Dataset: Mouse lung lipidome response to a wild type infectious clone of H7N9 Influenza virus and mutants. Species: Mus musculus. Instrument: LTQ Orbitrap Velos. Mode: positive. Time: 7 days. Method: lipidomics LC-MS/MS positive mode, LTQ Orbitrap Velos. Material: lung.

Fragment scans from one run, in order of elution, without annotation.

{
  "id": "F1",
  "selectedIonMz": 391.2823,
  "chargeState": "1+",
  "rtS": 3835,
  "mzs": [373.2363,279.1168,261.1146,260.3242,166.9905,148.9756,113.0659],
  "intensities": [10,100,21,3,24,96,37]
}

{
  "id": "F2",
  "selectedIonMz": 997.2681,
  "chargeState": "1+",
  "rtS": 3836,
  "mzs": [876.7546,662.0422,418.7804,317.2822,239.0753,238.0787,237.0783,223.1662,223.0626,183.8193,181.8685,180.8244,166.9728,144.0578,118.9906,94.9392,90.0629],
  "intensities": [4,5,4,4,18,36,100,4,8,4,4,4,4,4,4,4,4]
}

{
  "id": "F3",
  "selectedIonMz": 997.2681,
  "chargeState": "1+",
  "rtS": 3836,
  "mzs": [982.0815,981.1385,953.9502,940.8374,837.7739,836.7999,811.8114,684.3247,681.3513,610.1683,607.2825,534.3131,504.2401,460.1694,459.2243,446.2240,431.1759,430.2143,428.9692,417.2864,385.1342,373.0860,372.2461,371.2416,358.2096,357.1566,355.1234,312.1399,311.0114,268.0924,240.0941,239.0182,238.0229,237.0484,208.0973,207.0580],
  "intensities": [9,20,6,6,24,10,8,8,6,5,5,11,5,7,7,8,9,10,7,8,4,6,9,7,6,9,8,17,13,5,5,28,58,100,7,7]
}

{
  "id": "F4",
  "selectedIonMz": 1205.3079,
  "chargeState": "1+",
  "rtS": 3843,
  "mzs": [1189.1370,1188.1561,1178.3518,1160.0958,1148.0724,1132.1681,1116.0354,1032.1177,980.9095,942.0160,905.6989,895.2191,892.0564,879.4397,841.0148,780.6797,767.1904,529.2791,520.1666,505.1104,477.2800,447.1267,446.4032,445.1737,431.1800,430.1793,429.0256,372.9874,371.1748,357.0332,355.1208,342.9457,341.0854,325.0645,281.0447,266.9916],
  "intensities": [16,51,21,17,18,15,15,15,26,15,22,15,20,15,22,13,16,14,24,25,13,21,43,100,20,20,65,23,24,32,23,25,38,22,40,13]
}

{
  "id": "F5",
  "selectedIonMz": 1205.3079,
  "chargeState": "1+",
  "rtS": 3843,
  "mzs": [1187.3384,1173.7288,1148.1056,1146.0895,1145.4312,1091.1207,1078.3408,1054.8267,1014.2769,981.1893,906.1476,891.5769,862.5254,850.8400,828.9712,824.9764,594.1350,546.5399,520.2147,519.4237,504.0535,503.2296,446.2026,445.2399,429.1356,371.1185,356.2136,355.2344,342.0858,341.3148,327.1081,325.9355,325.0276,282.1781,281.0323,250.9904],
  "intensities": [32,8,10,11,4,5,12,9,29,12,8,9,30,9,11,9,7,15,13,19,11,39,7,91,52,7,17,100,46,39,9,6,8,4,14,6]
}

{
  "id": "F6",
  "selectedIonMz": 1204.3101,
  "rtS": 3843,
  "mzs": [1187.0842,1185.9971,1174.6488,1161.8291,1160.0912,1157.1938,1148.8867,1146.1865,1144.3427,1117.3324,1082.0265,975.8202,973.8844,949.2212,921.9170,912.7948,902.5938,900.5248,859.6720,856.1550,832.7118,810.7031,771.0789,519.3967,503.2679,445.8482,445.1548,429.1965,372.3560,371.2415,355.1506,342.0433,341.0874,281.0957,267.0167,264.9889],
  "intensities": [17,12,5,12,14,15,9,10,18,20,8,11,27,12,15,9,7,11,12,15,10,9,20,13,12,17,100,81,26,33,83,12,30,68,6,5]
}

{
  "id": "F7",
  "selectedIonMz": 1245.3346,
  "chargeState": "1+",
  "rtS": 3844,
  "mzs": [1229.0695,1228.2997,1219.5938,1216.5575,1214.1637,1209.9507,1206.5848,1201.9360,1186.4119,1141.8110,1132.0760,1118.0829,1093.3396,1083.9785,1065.1088,1056.5524,1051.9695,1042.6875,1039.8994,1028.7815,1018.0109,1017.3602,1001.9962,956.0493,924.7202,919.5488,913.5615,877.8427,864.0525,859.0647,855.7223,854.7520,751.5861,632.6528,626.5988,312.8632],
  "intensities": [100,47,38,35,37,65,41,75,60,42,50,34,64,65,65,68,43,75,55,47,54,51,34,35,61,41,36,72,49,48,34,49,42,40,43,71]
}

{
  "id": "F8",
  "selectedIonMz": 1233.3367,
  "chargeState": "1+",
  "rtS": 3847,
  "mzs": [1216.0806,1215.2675,1201.2826,1188.9100,1176.2032,1173.0048,1159.1332,1101.1171,1073.1937,1047.2053,997.1736,963.7926,927.2179,923.2120,903.9941,901.6517,896.9182,844.7728,839.3235,837.8467,825.8324,776.5464,768.8915,724.8483,715.1975,697.7267,614.3735,612.5916,544.7743,520.3609,445.2631,430.1498,387.4509,371.0708,355.0846,340.8907],
  "intensities": [61,100,28,16,31,68,22,23,30,23,19,24,26,21,16,29,24,31,23,22,39,24,28,23,18,33,19,15,19,17,49,56,20,63,26,36]
}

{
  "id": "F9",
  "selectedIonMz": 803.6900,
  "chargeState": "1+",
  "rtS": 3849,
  "mzs": [785.7467,784.7482,760.6155,759.5742,662.6733,185.9616,184.9933,184.0180],
  "intensities": [22,8,10,6,25,8,20,100]
}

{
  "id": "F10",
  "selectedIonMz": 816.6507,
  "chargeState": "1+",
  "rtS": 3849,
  "mzs": [799.8472,798.8894,184.9736,184.0179],
  "intensities": [6,3,15,100]
}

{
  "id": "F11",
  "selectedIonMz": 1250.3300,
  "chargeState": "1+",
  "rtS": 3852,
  "mzs": [1233.5651,1232.5850,1231.8348,1219.7855,1218.0322,1206.7417,1192.1967,1190.4675,1176.2391,1162.2908,1120.8212,1106.1497,1096.9625,1092.1055,1090.0972,1037.0172,1002.2047,997.6010,982.4878,977.9076,965.6945,943.6732,905.8481,902.0483,873.8081,851.8496,849.8130,778.8390,752.7550,723.6749,617.2733,563.5507,545.3821,520.5439,483.3831,427.2269],
  "intensities": [21,100,100,35,36,66,51,58,25,33,24,15,35,24,36,16,15,19,30,27,43,31,31,62,42,24,37,17,49,20,19,17,47,21,42,40]
}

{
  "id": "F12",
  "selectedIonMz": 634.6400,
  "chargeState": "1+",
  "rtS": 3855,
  "mzs": [634.6417,616.6331,615.6232,369.3907,284.2842,283.2812,282.2780,268.2987,266.2741,265.2708,264.2675,254.2745,253.2708,252.2674],
  "intensities": [4,11,3,4,7,25,23,14,29,100,86,3,12,11]
}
